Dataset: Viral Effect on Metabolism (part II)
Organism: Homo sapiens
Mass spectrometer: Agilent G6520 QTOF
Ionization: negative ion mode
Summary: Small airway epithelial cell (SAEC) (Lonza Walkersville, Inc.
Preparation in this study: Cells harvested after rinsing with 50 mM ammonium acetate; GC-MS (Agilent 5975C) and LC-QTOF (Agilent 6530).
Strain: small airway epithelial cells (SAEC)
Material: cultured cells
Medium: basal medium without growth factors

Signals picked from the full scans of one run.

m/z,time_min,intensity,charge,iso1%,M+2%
339.033,34.23,3.0e3,-,-,-
233.046,34.24,8.2e3,1,14,-
157.123,34.28,3.9e3,-,-,-
284.267,34.49,3.7e3,-,-,-
230.989,34.51,3.0e3,-,-,-
143.108,34.63,2.9e3,-,-,-
966.000,34.64,1.7e4,-,-,-
255.233,34.71,2.5e4,-,-,-
283.264,34.74,1.5e4,-,-,-
141.016,34.76,5.6e3,-,-,-
209.082,34.81,3.6e3,-,-,-
193.066,34.83,7.2e3,-,-,-
285.063,34.83,3.6e3,-,-,-
175.055,34.84,1.1e5,1,12,-
283.281,34.84,4.1e3,1,22,-
232.938,34.84,3.7e3,1,16,-
207.082,34.86,5.9e4,1,14,-
172.969,34.86,1.2e4,1,17,-
255.248,34.86,8.8e3,1,22,-
154.958,34.86,8.2e3,1,20,-
